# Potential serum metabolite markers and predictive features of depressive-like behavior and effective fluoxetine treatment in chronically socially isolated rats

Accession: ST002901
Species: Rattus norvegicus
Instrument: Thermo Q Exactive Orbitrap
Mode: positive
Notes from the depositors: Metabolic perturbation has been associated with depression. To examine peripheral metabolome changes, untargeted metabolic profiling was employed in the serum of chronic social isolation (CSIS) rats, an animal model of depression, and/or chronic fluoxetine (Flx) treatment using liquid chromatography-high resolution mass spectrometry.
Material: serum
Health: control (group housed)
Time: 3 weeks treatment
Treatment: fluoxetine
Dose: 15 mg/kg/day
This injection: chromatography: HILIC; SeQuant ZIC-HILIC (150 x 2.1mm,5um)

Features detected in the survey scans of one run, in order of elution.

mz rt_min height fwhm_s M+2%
189.0799 5.29 3.3e4 57 -
436.2166 5.29 2.9e4 30 -
359.1592 5.29 2.8e4 17 -
149.0420 5.29 2.8e4 23 -
401.1793 5.29 2.5e4 17 -
169.0685 5.29 2.2e4 33 -
151.0462 5.29 2.2e4 50 -
100.0788 5.29 2.1e4 26 -
143.0813 5.29 2.0e4 17 -
88.0391 5.35 7.0e5 86 -
234.2058 5.35 4.8e5 20 -
158.1173 5.35 4.1e5 20 -
494.4039 5.35 1.5e5 17 -
538.4818 5.35 9.4e4 17 -
228.1953 5.35 9.3e4 50 -
399.1260 5.35 8.7e4 23 -
131.0159 5.35 8.0e4 56 -
162.0758 5.35 6.1e4 40 -
526.4816 5.35 4.7e4 13 -
71.0127 5.35 3.6e4 113 -
453.2042 5.35 3.3e4 13 -
100.0214 5.35 2.7e4 53 -
388.3410 5.35 2.2e4 13 -
145.0686 5.35 2.1e4 43 -
378.3204 5.41 5.3e5 13 -
183.0682 5.41 4.1e5 17 -
512.4664 5.41 3.6e5 13 -
98.0598 5.41 3.0e5 168 -
196.1692 5.41 1.5e5 20 -
132.0112 5.41 8.2e4 37 -
582.2899 5.41 6.7e4 13 -
160.1329 5.41 6.6e4 17 -
296.0426 5.41 2.6e4 13 -
89.0707 5.41 2.4e4 50 -
208.0638 5.46 2.0e5 23 -
510.4506 5.46 1.7e5 13 -
267.0580 5.46 1.1e5 13 -
83.0514 5.46 8.0e4 34 -
254.1105 5.46 7.6e4 20 -
191.0448 5.46 5.3e4 13 -
123.0803 5.46 2.9e4 70 -
182.0809 5.46 2.7e4 30 -
144.9818 5.52 1.5e6 20 -
113.0343 5.52 1.2e6 13 -
232.1287 5.52 1.0e6 17 -
281.1060 5.52 8.9e5 17 -
116.0704 5.52 8.3e5 53 -
329.1269 5.52 7.5e5 20 5
278.2318 5.52 7.0e5 13 -
146.9800 5.52 6.8e5 195 -
245.0762 5.52 5.8e5 13 -
180.0652 5.52 4.9e5 13 -
585.2695 5.52 4.6e5 13 -
200.1641 5.52 4.5e5 27 -
215.1022 5.52 3.8e5 17 -
225.0059 5.52 3.5e5 13 -
242.0321 5.52 2.5e5 13 -
145.0493 5.52 2.5e5 20 -
394.1698 5.52 2.3e5 17 -
195.1224 5.52 1.8e5 149 -
210.0911 5.52 1.7e5 37 -
173.0918 5.52 1.7e5 17 -
202.0529 5.52 1.4e5 17 -
484.4350 5.52 1.3e5 13 -
127.0863 5.52 8.8e4 17 -
290.2318 5.52 8.7e4 17 -
256.1093 5.52 7.3e4 17 -
550.3914 5.52 7.2e4 20 -
479.2194 5.52 6.9e4 23 -
389.2157 5.52 6.1e4 17 -
230.0114 5.52 5.9e4 20 -
257.1124 5.52 5.0e4 34 -
81.0420 5.52 4.6e4 34 -
258.2059 5.52 4.3e4 23 -
202.1070 5.52 4.2e4 34 -
177.1634 5.52 4.2e4 33 -
165.0907 5.52 4.1e4 17 -
121.1009 5.52 3.8e4 27 -
159.1238 5.52 3.5e4 17 -
246.1329 5.52 3.3e4 27 -
208.0799 5.52 3.3e4 37 -
298.3459 5.52 3.2e4 37 -
199.1800 5.52 3.2e4 53 -
172.0423 5.52 3.0e4 27 -
407.2267 5.52 3.0e4 17 -
188.0737 5.52 2.9e4 30 -
238.1150 5.52 2.8e4 37 -
197.0918 5.52 2.6e4 30 -
256.1749 5.52 2.6e4 53 -
186.1121 5.52 2.4e4 34 -
300.2010 5.52 2.3e4 23 -
294.1174 5.52 2.1e4 13 -
124.0879 5.52 1.9e4 47 -
448.3410 5.57 1.5e6 17 -
162.0546 5.57 1.2e6 17 -
170.1172 5.57 2.4e5 37 -
456.4038 5.57 1.8e5 17 -
126.0217 5.57 1.5e5 17 -
182.0479 5.57 9.0e4 17 -
222.1847 5.57 7.5e4 13 -
